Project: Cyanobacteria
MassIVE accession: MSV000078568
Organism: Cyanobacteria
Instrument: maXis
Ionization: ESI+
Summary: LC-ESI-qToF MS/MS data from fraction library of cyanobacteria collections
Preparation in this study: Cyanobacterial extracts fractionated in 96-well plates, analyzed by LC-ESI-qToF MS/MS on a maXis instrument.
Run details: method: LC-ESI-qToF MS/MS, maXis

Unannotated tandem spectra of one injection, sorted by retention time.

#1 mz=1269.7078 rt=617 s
634.316 84
635.101 46
635.323 999
635.414 43
636.325 576
637.329 115
657.297 71
658.280 39
659.317 42
1000.169 49

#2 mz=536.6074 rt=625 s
226.949 427
284.288 999
285.811 401
330.846 376
354.380 384
467.785 461
471.801 410
533.588 376
534.421 640
534.609 410

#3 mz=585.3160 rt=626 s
275.126 377
296.265 701
313.980 368
413.184 421
446.792 368
487.343 447
536.593 429
555.327 456
570.341 526
582.406 999

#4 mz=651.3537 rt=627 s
477.228 420
549.274 356
578.294 999
579.284 622
580.289 382
584.363 478
585.296 521
586.292 356
623.285 356
633.286 372

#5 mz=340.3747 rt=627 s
149.133 581
184.899 729
203.987 513
212.200 702
223.197 473
265.084 581
305.841 513
323.338 486
337.998 486
338.344 999

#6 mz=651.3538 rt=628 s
362.929 238
435.215 199
463.205 298
477.234 243
561.286 360
565.272 314
578.279 999
579.292 235
580.284 265
649.455 273

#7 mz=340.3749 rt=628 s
133.859 428
152.939 439
191.905 483
259.053 406
265.999 647
270.304 757
288.060 527
338.111 417
338.333 999

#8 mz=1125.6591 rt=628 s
158.961 104
226.951 195
356.897 78
562.294 141
563.299 999
563.365 87
564.308 333
565.296 159
635.318 92
636.348 87

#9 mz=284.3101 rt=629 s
140.917 684
141.971 684
142.165 754
148.936 771
200.984 684
202.004 999
263.892 771
275.977 613

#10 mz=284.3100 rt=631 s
103.935 999
162.136 878
186.183 672
192.868 741
196.166 982
202.007 896
227.094 723
243.904 792
266.281 689
282.277 723

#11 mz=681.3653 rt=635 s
158.960 295
226.950 454
503.243 408
549.284 310
550.286 240
575.253 232
593.273 999
594.275 553
595.286 318
636.287 301

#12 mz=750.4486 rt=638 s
226.945 100
322.857 52
577.526 67
693.350 62
709.375 999
709.482 56
710.382 538
711.379 612
712.379 289
713.388 105

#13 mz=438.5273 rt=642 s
214.249 999
242.280 709
282.941 367
310.932 384
336.013 350
338.714 350
362.343 333
400.342 410
410.896 453
419.493 367

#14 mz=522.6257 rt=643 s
143.844 225
184.888 294
211.135 236
226.956 240
270.313 437
271.318 286
320.865 515
321.857 255
441.291 271
520.579 999

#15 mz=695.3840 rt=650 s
226.951 561
420.884 269
503.246 215
504.254 197
549.275 236
593.272 999
594.278 243
649.273 190
692.451 200
693.238 459

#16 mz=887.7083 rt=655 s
158.964 307
226.952 999
362.925 269
480.556 181
531.232 170
549.252 215
591.261 198
592.261 177
608.277 215
775.534 259

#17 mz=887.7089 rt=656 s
158.956 293
226.950 999
242.921 293
362.935 424
494.565 401
591.259 290
608.277 204
775.531 401
777.544 271
869.530 223

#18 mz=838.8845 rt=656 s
158.961 150
226.951 999
227.006 113
430.912 144
498.904 230
541.260 119
566.884 596
634.885 171
702.867 298
837.198 154

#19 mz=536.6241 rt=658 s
144.989 999
182.885 715
238.130 671
391.767 820
420.795 730
438.515 671
489.795 894
533.400 820
533.524 701
533.846 790

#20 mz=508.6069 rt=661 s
158.960 663
226.949 524
256.258 564
284.291 999
286.308 623
373.177 534
490.311 504
506.273 515
506.522 712
506.555 861

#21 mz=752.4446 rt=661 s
158.961 210
226.950 291
426.750 90
618.740 92
634.875 85
709.375 999
710.379 430
711.375 600
712.379 234
713.381 89

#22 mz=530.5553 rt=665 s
158.962 352
169.192 153
184.897 178
226.949 999
309.820 142
329.239 146
396.884 149
447.803 156
461.395 153
528.557 153

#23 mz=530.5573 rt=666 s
158.967 332
226.949 999
362.922 305
365.132 221
392.936 195
430.911 208
459.853 225
465.212 195
497.822 252
528.426 279

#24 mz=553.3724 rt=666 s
254.291 61
256.259 62
441.213 159
443.219 73
497.276 999
498.281 397
499.288 152
508.542 159
550.624 120
551.628 84

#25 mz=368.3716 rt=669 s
101.057 126
160.087 103
252.873 195
282.313 999
283.317 137
308.329 142
324.328 240
326.341 729
339.938 100
363.916 88

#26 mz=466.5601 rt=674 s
158.967 830
190.930 762
207.960 813
226.953 677
399.216 830
422.356 830
437.247 881
447.086 762
463.782 999
464.228 898

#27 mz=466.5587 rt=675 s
198.888 851
226.953 703
254.286 999
259.893 832
284.809 759
315.254 759
399.181 777
413.657 703
428.770 962
447.128 795

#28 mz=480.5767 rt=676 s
226.946 986
368.877 999
375.030 758
460.337 620
464.519 670
465.390 670
478.116 758
478.173 746
478.286 632
478.516 936

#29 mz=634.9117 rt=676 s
158.965 199
226.950 999
362.923 415
363.927 107
430.911 385
498.902 124
555.363 95
556.419 90
566.897 141
632.434 122

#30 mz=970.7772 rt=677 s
158.963 312
226.950 640
294.936 451
362.926 999
430.915 384
434.861 302
498.899 302
749.461 328
801.559 302
861.562 343

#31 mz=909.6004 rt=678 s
226.949 999
402.363 313
537.224 650
555.230 292
581.214 524
587.263 275
613.239 327
614.244 306
631.250 584
632.247 451

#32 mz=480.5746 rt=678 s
184.876 921
228.285 823
242.287 862
243.935 999
258.040 862
279.199 979
364.881 921
371.150 823
448.541 881
461.450 901

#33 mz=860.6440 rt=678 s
216.919 111
226.950 177
260.121 156
362.931 94
505.294 181
618.365 147
632.383 999
632.504 100
633.388 541
634.385 242

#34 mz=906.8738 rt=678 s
226.950 949
537.226 833
538.234 271
555.235 544
556.236 345
581.214 415
587.260 827
613.232 450
631.251 999
633.259 293

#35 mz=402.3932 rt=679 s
133.084 270
150.088 999
158.965 258
164.930 276
197.125 283
243.130 302
312.217 258
374.227 245
400.181 283
400.271 264

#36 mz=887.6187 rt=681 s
531.238 281
549.249 192
550.253 137
559.234 183
591.259 999
592.263 234
608.260 128
609.268 498
610.272 121
775.526 112

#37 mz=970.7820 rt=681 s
226.950 999
294.938 259
305.092 233
351.109 237
362.917 784
702.862 445
770.843 295
913.675 299
914.679 372
968.698 456

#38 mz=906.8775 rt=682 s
226.950 572
537.226 595
555.232 821
556.237 333
581.213 494
582.220 332
587.260 435
613.238 437
631.249 999
632.258 393

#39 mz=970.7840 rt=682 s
226.950 999
294.937 240
351.107 224
362.931 403
430.915 407
634.879 331
861.557 293
906.825 227
913.666 217
914.669 315

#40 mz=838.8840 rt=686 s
226.949 999
227.950 263
362.921 233
430.908 282
498.906 288
566.884 833
634.876 288
702.855 746
703.866 186
770.842 199

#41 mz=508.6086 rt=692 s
226.946 999
228.055 500
240.260 478
255.280 521
284.322 478
303.156 478
440.361 542
484.697 510
497.119 595
506.555 670

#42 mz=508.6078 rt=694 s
158.957 383
183.184 383
256.299 574
270.315 408
271.317 533
285.323 425
320.327 433
505.398 425
506.145 383
506.566 999

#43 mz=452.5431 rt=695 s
187.048 999
200.238 902
228.262 862
242.278 784
256.270 862
256.302 902
271.195 764
370.321 764
402.916 764
450.299 882

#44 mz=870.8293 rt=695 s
158.966 200
226.952 999
243.955 123
362.931 179
430.911 213
498.906 209
566.895 166
632.391 345
649.394 184
867.569 150

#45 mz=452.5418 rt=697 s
216.971 962
254.217 962
261.030 832
300.333 999
311.251 814
382.290 740
409.355 777
413.257 870
436.496 999
450.206 814

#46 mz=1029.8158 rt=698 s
158.967 568
226.953 999
333.105 568
351.107 590
362.931 417
430.906 683
494.579 590
1026.814 654
1027.762 647
1027.790 611

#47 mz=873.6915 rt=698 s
226.953 999
430.916 194
567.912 152
632.389 206
633.396 311
634.867 185
763.544 156
770.848 156
870.725 168
871.665 194

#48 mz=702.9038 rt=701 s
158.964 305
226.952 631
294.946 103
362.928 425
430.916 999
498.898 320
566.887 238
634.886 120
698.984 206
699.489 113

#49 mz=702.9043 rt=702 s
158.965 703
184.893 83
226.952 999
294.944 186
300.162 82
362.924 321
430.916 693
431.918 86
498.903 125
699.485 104

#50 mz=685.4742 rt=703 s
185.142 412
214.150 438
226.952 999
330.733 429
362.929 543
404.330 482
447.898 412
480.905 508
483.238 412
683.680 500

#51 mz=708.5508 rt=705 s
226.953 141
439.202 372
495.264 999
496.269 469
551.329 708
552.333 273
607.389 253
663.457 761
664.460 394
665.465 258

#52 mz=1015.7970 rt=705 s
226.947 999
267.087 457
268.938 448
293.106 457
621.374 457
685.436 653
770.873 467
791.488 523
904.616 616
905.639 579

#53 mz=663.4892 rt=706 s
226.949 183
362.924 235
384.152 207
430.905 263
439.201 626
440.210 194
495.264 999
496.264 370
607.383 364
661.450 187

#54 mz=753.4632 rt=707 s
158.964 125
633.302 100
634.320 106
685.434 999
686.437 439
687.446 142
709.380 73
710.390 120
711.372 181
712.378 140

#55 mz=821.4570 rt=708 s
158.967 160
160.110 150
161.107 172
163.108 162
226.951 355
685.435 999
686.434 835
687.432 205
688.447 181
818.650 170

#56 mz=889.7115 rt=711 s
226.950 126
531.237 129
549.238 154
591.255 495
592.256 133
609.265 227
610.271 117
775.526 117
887.569 401
887.655 999

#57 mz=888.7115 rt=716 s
226.949 311
503.244 181
531.237 351
532.238 178
559.236 277
591.259 999
592.261 384
609.271 415
610.266 189
775.531 229

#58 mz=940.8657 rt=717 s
198.225 205
226.951 999
277.135 248
277.174 516
430.906 473
636.228 205
685.417 202
770.841 225
804.840 212
938.696 241

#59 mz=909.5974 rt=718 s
226.952 999
294.940 155
362.925 162
537.231 227
555.238 174
566.888 182
581.209 130
613.240 299
631.257 468
634.877 202

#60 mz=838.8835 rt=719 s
158.967 256
226.952 999
227.955 191
294.932 129
362.928 153
430.909 302
498.897 215
566.886 460
634.887 208
702.866 261
